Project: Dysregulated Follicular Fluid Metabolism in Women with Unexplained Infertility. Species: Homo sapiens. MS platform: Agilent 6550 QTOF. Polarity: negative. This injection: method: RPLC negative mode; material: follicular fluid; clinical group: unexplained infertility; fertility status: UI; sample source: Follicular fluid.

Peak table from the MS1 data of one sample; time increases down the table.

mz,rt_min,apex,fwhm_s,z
228.8465,19.80,4.3e2,7,-
235.9270,19.80,3.9e2,4,-
224.9908,19.82,5.0e2,39,-
306.9310,19.82,4.5e2,18,-
173.8381,19.82,3.9e2,13,-
181.8938,19.82,3.6e2,23,-
244.9819,19.83,4.2e2,11,-
291.0021,19.83,3.8e2,13,-
292.8952,19.83,3.7e2,8,-
176.9567,19.83,2.7e2,5,-
218.9223,19.85,8.8e2,9,-
296.9039,19.88,7.2e2,40,-
254.9816,19.88,5.2e2,13,-
356.9124,19.88,5.0e2,47,-
236.9215,19.88,4.5e2,10,-
194.9841,19.90,5.1e2,10,-
187.8685,19.90,5.1e2,22,-
152.9924,19.90,5.0e2,13,-
202.9142,19.90,4.3e2,8,-
272.9010,19.92,8.2e2,34,-
286.8754,19.92,4.8e2,7,-
308.9901,19.92,3.7e2,28,-
166.9876,19.93,3.1e2,6,-
165.8332,19.95,6.8e2,36,-
218.9830,19.95,5.9e2,19,-
220.9796,19.95,5.5e2,14,-
103.9162,19.95,4.1e2,5,-
256.9317,19.95,3.6e2,8,-
143.8796,19.97,9.1e2,6,-
148.9450,19.97,4.0e2,24,-
218.9263,19.98,8.0e2,12,-
170.9823,19.98,6.4e2,31,-
222.9207,19.98,5.7e2,8,-
202.7976,19.98,5.6e2,22,-
200.9504,19.98,4.8e2,14,-
177.8406,20.00,8.0e2,51,-
263.8469,20.00,6.3e2,8,-
261.8077,20.00,4.3e2,24,-
252.8958,20.02,8.0e2,14,-
230.9808,20.02,6.6e2,26,-
121.0254,20.02,5.3e2,19,-
162.9935,20.02,4.8e2,13,-
235.9271,20.02,3.6e2,10,-
154.9691,20.03,6.6e2,12,-
158.9180,20.03,6.2e2,8,-
204.9516,20.03,5.4e2,13,-
260.7779,20.03,5.3e2,11,-
281.2421,20.03,4.4e2,17,-
178.8363,20.03,3.6e2,6,-
145.8797,20.03,3.2e2,7,-
229.8701,20.03,2.9e2,10,-
158.9154,20.05,6.5e2,12,-
258.8141,20.05,6.2e2,45,-
141.8657,20.05,5.7e2,11,-
181.8341,20.05,5.3e2,20,-
265.8442,20.05,4.8e2,7,-
279.2267,20.05,4.7e2,15,-
159.8542,20.05,4.5e2,8,-
154.9889,20.09,6.8e2,10,-
216.9849,20.09,6.0e2,42,-
181.8933,20.09,4.5e2,5,-
232.9807,20.09,3.7e2,9,-
182.8556,20.09,3.4e2,15,-
102.9538,20.09,2.8e2,8,-
250.8966,20.10,4.9e2,42,-
126.9000,20.10,3.6e2,6,-
166.9171,20.12,8.6e2,11,-
242.9815,20.12,7.6e2,22,-
180.8541,20.12,6.5e2,97,-
236.9213,20.12,4.9e2,9,-
226.9907,20.12,4.6e2,16,-
300.9852,20.12,3.9e2,13,-
134.8617,20.14,1.3e3,10,-
192.8807,20.14,8.6e2,53,-
120.9328,20.14,4.8e2,21,-
299.0123,20.14,2.9e2,13,-
180.9848,20.15,1.0e3,26,-
135.8910,20.15,5.6e2,7,-
114.9303,20.15,3.4e2,23,-
232.9227,20.17,9.6e2,17,-
270.7928,20.17,6.8e2,24,-
190.8865,20.17,5.3e2,25,-
146.9832,20.17,5.3e2,27,-
254.9817,20.17,4.8e2,32,-
310.9075,20.17,3.1e2,13,-
162.9977,20.19,6.0e2,10,-
157.9036,20.19,5.8e2,54,-
270.8563,20.19,5.7e2,6,-
228.9847,20.19,5.2e2,14,-
140.9922,20.19,4.3e2,11,-
176.8519,20.19,2.7e2,6,-
208.8954,20.20,6.8e2,19,-
178.8388,20.20,4.3e2,9,-
170.8812,20.20,4.0e2,11,-
288.8716,20.20,3.6e2,12,-
284.9901,20.20,3.3e2,10,-
210.9443,20.22,9.7e2,65,-
260.9254,20.22,6.7e2,29,-
166.9888,20.22,3.0e2,5,-
222.9187,20.24,6.3e2,42,-
179.8371,20.24,6.2e2,22,-
246.9216,20.24,6.0e2,17,-
134.9136,20.24,6.0e2,41,-
262.9894,20.24,5.3e2,28,-
278.9344,20.24,4.2e2,13,-
142.9111,20.24,3.6e2,10,-
124.8877,20.24,3.5e2,10,-
160.9112,20.25,8.8e2,28,-
194.9839,20.25,5.2e2,22,-
202.8237,20.25,5.0e2,35,-
244.9802,20.25,4.0e2,10,-
194.9235,20.29,8.9e2,36,-
218.9252,20.29,8.3e2,18,-
129.8864,20.29,6.1e2,12,-
263.8469,20.29,5.3e2,18,-
216.9831,20.30,6.2e2,18,-
214.9229,20.30,5.0e2,12,-
191.8127,20.30,4.3e2,12,-
200.9921,20.30,3.1e2,12,-
259.9147,20.30,3.0e2,8,-
296.9424,20.32,5.2e2,8,-
182.9833,20.32,4.5e2,20,-
256.7617,20.34,8.9e2,9,-
142.9883,20.34,7.5e2,32,-
258.8129,20.34,6.0e2,8,-
228.9554,20.34,5.1e2,18,-
272.8980,20.34,4.7e2,4,-
214.9899,20.34,4.1e2,10,-
127.0000,20.34,3.6e2,10,-
222.8379,20.35,7.6e2,13,-
356.9136,20.35,5.4e2,37,-
236.9257,20.35,5.1e2,15,-
296.8997,20.35,5.0e2,6,-
232.9806,20.35,4.9e2,11,-
279.8516,20.35,4.4e2,42,-
178.9704,20.37,6.3e2,6,-
312.9034,20.37,6.0e2,16,-
236.8940,20.37,5.4e2,25,-
181.8944,20.37,4.6e2,12,-
208.9807,20.37,4.2e2,5,-
134.8631,20.39,1.3e3,21,-
253.8204,20.39,5.6e2,99,-
162.9934,20.39,4.0e2,4,-
268.9778,20.39,3.6e2,9,-
187.8678,20.39,3.5e2,17,-
340.9954,20.39,3.3e2,12,-
170.9835,20.40,6.5e2,41,-
265.8447,20.40,5.0e2,24,-
258.9939,20.40,4.6e2,9,-
133.8831,20.40,3.6e2,40,-
408.8930,20.40,2.9e2,5,-
159.8422,20.42,1.1e3,64,-
135.8921,20.42,6.0e2,23,-
173.8387,20.42,5.3e2,12,-
281.2419,20.42,5.3e2,50,-
241.0045,20.42,3.2e2,16,-
102.9537,20.42,3.0e2,9,-
260.7801,20.44,8.6e2,26,-
266.7970,20.44,6.2e2,13,-
181.8350,20.44,4.8e2,9,-
246.9186,20.44,4.6e2,5,-
226.9872,20.44,4.3e2,14,-
265.8392,20.44,3.8e2,12,-
220.9798,20.45,8.3e2,23,-
121.0259,20.45,4.6e2,54,-
218.9808,20.45,4.3e2,10,-
252.9861,20.45,3.8e2,11,-
186.9949,20.45,3.7e2,14,-
276.9853,20.45,2.7e2,8,-
176.9136,20.49,1.0e3,23,-
159.8536,20.49,4.9e2,9,-
210.8363,20.49,4.5e2,29,-
228.9849,20.49,4.5e2,12,-
279.8511,20.49,4.2e2,34,-
252.8944,20.49,3.7e2,9,-
252.9360,20.51,9.3e2,51,-
176.9926,20.51,4.3e2,7,-
142.9121,20.51,3.9e2,10,-
154.9452,20.52,1.4e3,20,-
232.9214,20.52,7.9e2,4,-
261.8085,20.52,4.9e2,25,-
306.9326,20.52,4.6e2,23,-
236.9890,20.52,4.6e2,11,-
296.9450,20.52,4.5e2,8,-
280.9804,20.52,4.5e2,16,-
198.9963,20.52,3.7e2,31,-
175.8369,20.52,3.0e2,8,-
246.9214,20.54,7.5e2,40,-
202.9904,20.54,5.4e2,21,-
208.8394,20.54,4.4e2,7,-
278.9334,20.54,4.4e2,7,-
228.8428,20.54,3.9e2,7,-
178.8544,20.54,3.7e2,13,-
110.9232,20.54,3.1e2,6,-
172.8336,20.56,1.6e3,16,-
172.9528,20.56,1.2e3,106,-
270.7922,20.56,5.7e2,20,-
240.9868,20.57,5.0e2,21,-
308.9923,20.57,4.5e2,33,-
146.9837,20.57,3.7e2,7,-
230.9825,20.59,7.3e2,48,-
177.8401,20.59,6.8e2,33,-
194.9859,20.59,5.9e2,5,-
300.9840,20.59,5.0e2,12,-
216.9854,20.61,7.9e2,45,-
178.9743,20.61,7.5e2,18,-
214.9906,20.61,5.0e2,8,-
302.9835,20.61,4.4e2,26,-
126.8996,20.61,4.3e2,21,-
254.7655,20.61,4.3e2,12,-
181.8336,20.61,2.9e2,14,-
152.8788,20.62,8.9e2,73,-
296.9023,20.62,7.5e2,15,-
136.8605,20.62,6.1e2,22,-
210.9253,20.62,6.0e2,8,-
202.8228,20.62,4.5e2,18,-
214.9192,20.62,4.1e2,10,-
142.9874,20.62,3.9e2,16,-
187.8675,20.62,3.3e2,16,-
134.9146,20.64,8.4e2,19,-
242.9799,20.64,7.4e2,24,-
268.9780,20.64,4.9e2,12,-
173.8378,20.64,3.8e2,18,-
194.9025,20.67,6.0e2,25,-
112.9195,20.67,3.7e2,13,-
177.8549,20.67,3.5e2,9,-
234.9244,20.69,1.5e3,18,-
258.8134,20.69,6.8e2,41,-
200.9528,20.69,5.6e2,13,-
202.7981,20.69,5.2e2,28,-
236.9856,20.69,4.2e2,11,-
254.9775,20.69,4.2e2,9,-
141.8662,20.71,8.1e2,11,-
176.9919,20.71,3.7e2,11,-
159.8421,20.72,8.5e2,12,-
154.9884,20.72,6.1e2,66,-
248.9896,20.72,3.6e2,13,-
217.8462,20.76,7.9e2,8,-
179.8373,20.76,7.0e2,49,-
312.9062,20.76,4.7e2,10,-
127.8671,20.76,4.0e2,13,-
252.9893,20.76,3.6e2,12,-
272.9005,20.78,6.5e2,64,-
120.9351,20.78,4.4e2,19,-
300.9913,20.78,4.0e2,10,-
214.9920,20.78,3.2e2,11,-
172.8365,20.79,1.7e3,30,-
162.9957,20.79,5.0e2,13,-
296.8976,20.79,4.5e2,14,-
246.9961,20.79,4.3e2,23,-
407.8960,20.79,2.7e2,4,-
263.8463,20.81,6.2e2,44,-
218.9802,20.81,5.4e2,17,-
266.9830,20.81,3.9e2,13,-
250.9891,20.83,4.3e2,27,-
288.8720,20.83,3.6e2,12,-
130.9888,20.85,7.5e2,12,-
228.9858,20.85,5.9e2,59,-
238.8889,20.85,3.9e2,16,-
220.9801,20.88,5.2e2,19,-
256.9489,20.88,5.2e2,13,-
168.9854,20.88,5.0e2,33,-
171.0162,20.88,4.7e2,15,-
282.9950,20.88,3.9e2,11,-
408.8907,20.88,3.2e2,8,-
250.8978,20.90,4.8e2,18,-
190.8867,20.90,4.6e2,36,-
186.9944,20.90,4.1e2,10,-
178.8528,20.90,4.0e2,11,-
142.9902,20.90,3.6e2,14,-
240.9918,20.90,3.1e2,12,-
126.8992,20.91,5.3e2,23,-
236.9924,20.91,4.7e2,15,-
256.9782,20.91,4.4e2,9,-
135.8895,20.91,4.2e2,4,-
226.9896,20.91,4.0e2,12,-
286.9888,20.91,4.0e2,8,-
170.8799,20.91,3.8e2,16,-
216.9125,20.91,3.7e2,6,-
210.9940,20.91,3.6e2,9,-
270.7923,20.93,7.0e2,61,-
232.9797,20.93,4.5e2,18,-
194.9852,20.93,3.1e2,6,-
202.9577,20.95,5.9e2,13,-
118.0223,20.95,5.5e2,8,-
212.8887,20.95,5.0e2,41,-
143.8634,20.95,4.5e2,7,-
128.9920,20.95,3.5e2,16,-
302.9820,20.95,3.0e2,9,-
176.8323,20.96,8.6e2,114,-
248.9916,20.96,4.4e2,5,-
276.9861,20.96,4.4e2,14,-
204.9851,20.98,1.1e3,86,-
155.9065,20.98,8.3e2,73,-
218.9841,20.98,6.8e2,54,-
202.7977,20.98,5.2e2,9,-
230.9994,20.98,5.0e2,9,-
254.7633,20.98,4.6e2,19,-
236.8923,20.98,4.5e2,19,-
268.7941,21.00,1.0e3,58,-
208.8998,21.00,8.3e2,8,-
266.7927,21.01,7.1e2,16,-
127.8657,21.01,4.5e2,12,-
218.9258,21.03,1.2e3,50,-
315.8270,21.03,4.4e2,12,-
117.9266,21.03,4.3e2,10,-
198.9977,21.03,3.3e2,11,-
150.9434,21.03,3.3e2,7,-
152.9745,21.05,9.3e2,98,-
296.9026,21.05,6.5e2,28,-
115.9172,21.05,5.4e2,83,-
306.9902,21.05,2.8e2,7,-
154.9440,21.08,1.3e3,30,-
148.9449,21.08,4.7e2,6,-
144.9882,21.08,4.5e2,10,-
146.9843,21.08,4.3e2,7,-
192.8839,21.08,4.3e2,10,-
340.9965,21.08,3.8e2,18,-
134.8627,21.10,1.3e3,30,-
268.9048,21.10,5.6e2,20,-
120.9336,21.10,4.2e2,15,-
223.8349,21.11,1.4e3,30,-
208.8984,21.11,9.8e2,22,-
232.9209,21.11,9.5e2,12,-
177.8411,21.11,7.6e2,20,-
254.9821,21.11,7.2e2,53,-
181.8923,21.11,4.0e2,12,-
124.8867,21.11,3.8e2,19,-
236.9280,21.11,3.6e2,8,-
256.2325,21.11,3.4e2,15,-
159.8411,21.13,1.1e3,31,-
186.8709,21.13,7.4e2,10,-
159.8547,21.13,6.1e2,17,-
196.9397,21.13,5.3e2,19,-
266.7723,21.13,5.0e2,9,-
194.9848,21.13,4.8e2,14,-
209.8291,21.13,3.5e2,11,-
250.8935,21.15,4.8e2,10,-
256.8175,21.16,7.9e2,86,-
212.8915,21.16,5.1e2,17,-
312.9029,21.16,5.1e2,5,-
282.9938,21.16,4.5e2,7,-
140.9508,21.16,4.3e2,28,-
300.9879,21.18,6.0e2,4,-
136.8598,21.18,5.4e2,12,-
356.9102,21.18,4.1e2,14,-
258.7600,21.18,4.0e2,13,-
326.9878,21.18,2.9e2,9,-
348.8812,21.20,6.7e2,62,-
182.9815,21.20,5.9e2,11,-
236.9738,21.20,5.2e2,13,-
170.8757,21.20,4.2e2,8,-
262.9900,21.20,4.0e2,15,-
281.2390,21.20,3.7e2,17,-
298.9905,21.20,3.7e2,7,-
168.8295,21.21,1.1e3,80,-
242.9768,21.23,6.2e2,10,-
257.9193,21.23,5.7e2,47,-
372.9266,21.23,3.8e2,11,-
157.9040,21.27,7.2e2,51,-
408.8911,21.27,3.6e2,18,-
222.9194,21.27,3.3e2,8,-
210.9292,21.28,5.7e2,7,-
278.9356,21.28,5.3e2,50,-
130.9661,21.28,4.7e2,11,-
236.8933,21.28,3.9e2,8,-
103.9159,21.28,3.6e2,24,-
234.7967,21.28,3.4e2,6,-
281.2434,21.30,6.0e2,11,-
210.8377,21.30,5.8e2,55,-
190.8880,21.30,5.1e2,12,-
186.9949,21.30,5.0e2,9,-
212.9649,21.30,4.8e2,24,-
171.0164,21.30,4.5e2,12,-
253.8213,21.32,5.2e2,68,-
180.8550,21.32,5.1e2,15,-
216.9164,21.32,4.9e2,18,-
244.9796,21.32,4.6e2,31,-
206.8184,21.32,2.9e2,17,-
158.9474,21.33,7.1e2,42,-
264.9862,21.33,6.7e2,8,-
236.9905,21.33,4.4e2,19,-
246.9955,21.33,3.6e2,16,-
110.9222,21.33,3.4e2,9,-
134.8631,21.35,1.2e3,17,-
232.9223,21.35,1.0e3,20,-
177.8385,21.35,5.1e2,10,-
304.9971,21.35,4.4e2,9,-
279.8513,21.35,4.4e2,21,-
152.9910,21.35,3.4e2,12,-
302.9810,21.37,4.1e2,10,-
178.8551,21.37,3.8e2,17,-
209.8279,21.37,3.1e2,9,-
170.9840,21.38,7.3e2,34,-
224.9901,21.38,4.3e2,17,-
254.7629,21.38,4.0e2,8,-
120.9345,21.38,3.9e2,17,-
260.9901,21.38,3.7e2,6,-
188.9911,21.38,3.3e2,10,-
112.9191,21.38,2.9e2,15,-
